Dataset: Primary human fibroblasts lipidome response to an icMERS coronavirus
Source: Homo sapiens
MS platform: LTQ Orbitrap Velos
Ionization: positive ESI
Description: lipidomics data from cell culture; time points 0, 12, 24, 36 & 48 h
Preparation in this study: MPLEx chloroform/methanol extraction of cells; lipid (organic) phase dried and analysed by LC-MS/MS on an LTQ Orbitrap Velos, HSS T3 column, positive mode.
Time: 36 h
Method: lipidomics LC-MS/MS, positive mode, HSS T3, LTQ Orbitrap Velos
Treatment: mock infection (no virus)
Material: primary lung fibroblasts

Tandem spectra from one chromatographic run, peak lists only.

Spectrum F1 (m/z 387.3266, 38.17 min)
369.3784 100
201.0877 100
173.1110 10
219.2015 8
370.3223 5
329.1563 4
328.3271 4
202.0534 4
345.2768 4
135.0423 3
295.2793 3
317.2107 3
163.0486 3
133.1016 3
257.2813 2
175.0445 2
324.2908 2
344.0025 2

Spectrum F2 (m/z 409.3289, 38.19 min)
151.1572 100
373.4589 83
390.8491 46
109.0120 45
111.1136 44
392.2161 39
122.9967 31
165.1976 31
351.2406 30
95.0950 28
363.3976 24
364.4128 24
191.2406 24
269.3179 23
365.3384 23
348.8092 22
346.4254 19
335.3801 18

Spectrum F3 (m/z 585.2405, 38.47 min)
568.1605 100
211.1682 20
339.9434 13
566.8890 6

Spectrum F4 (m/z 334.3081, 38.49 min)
316.3478 100
202.2505 82
274.3368 61
291.3374 57
178.0897 45
298.3113 36
208.1752 29
290.2972 27
208.8601 25
95.1255 22
87.0110 22
197.1443 21
222.1850 19
255.2061 19
207.0465 16
112.8644 15
276.2015 15
98.0337 14

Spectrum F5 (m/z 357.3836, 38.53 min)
339.3818 100
297.0658 65
340.2617 45
265.2607 37
231.1089 36
273.1419 34
301.6886 31
217.1280 29
348.2038 26
272.2570 25
313.3347 24
348.8884 23
269.0000 20
270.0096 20
146.9987 19
321.0967 19
259.1702 18
189.1711 15

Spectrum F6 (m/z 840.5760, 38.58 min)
822.7180 100
806.7177 68
655.6655 38
781.7284 19
509.2889 16
620.6830 15
510.3915 15
782.6743 14
804.6495 13
805.6946 8
753.8549 8
780.3352 8
740.5059 7
702.8558 7
633.8028 7
823.6685 7
512.2935 7
402.3727 7

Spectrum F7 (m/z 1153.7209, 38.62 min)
846.9991 100
683.7133 56
845.8091 55
1111.7510 30
503.6118 25
1092.5946 24
1065.9012 24
265.2629 24
521.5673 23
869.8941 23
1068.4717 22
684.7282 21
862.2975 20
783.4702 20
884.6272 19
264.2482 17
711.5596 17
809.3738 16

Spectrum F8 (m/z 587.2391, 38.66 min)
570.2795 100
569.5801 40
211.1026 18
342.0801 13
339.9607 5
568.3890 5
213.2344 4
212.1692 4
438.1080 3
341.1567 3
577.4980 3

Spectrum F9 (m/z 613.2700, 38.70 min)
595.6281 100
594.9615 73
555.5661 63
355.2482 49
356.1761 48
596.5197 47
357.1583 45
553.4143 41
358.2572 36
532.1520 36
557.4657 36
546.8550 33
539.4783 29
483.4067 28
473.5013 25
373.2402 25
409.3821 22
567.8451 21

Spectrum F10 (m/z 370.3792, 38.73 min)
259.1859 100
283.1342 44
355.2683 44
147.0878 37
129.1007 32
241.2289 29
352.6891 13
325.7410 12
311.3168 11
287.0810 11
187.1776 11
133.0691 9
281.2277 9
315.1679 9
177.1982 7
301.3490 7
362.6625 7
258.2892 7

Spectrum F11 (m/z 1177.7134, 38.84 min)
886.7167 100
885.7216 42
884.8243 15
1159.7335 5
1133.7511 2

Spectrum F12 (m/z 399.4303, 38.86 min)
299.1938 100
255.1706 58
273.2073 20
129.0512 14
199.0534 14
296.3198 8
300.0880 6
390.8193 4
338.9055 4
353.9240 4
225.0859 4
383.2902 4
218.2164 4
111.0591 3
382.4664 3
313.6950 3
359.2594 3
353.1338 3
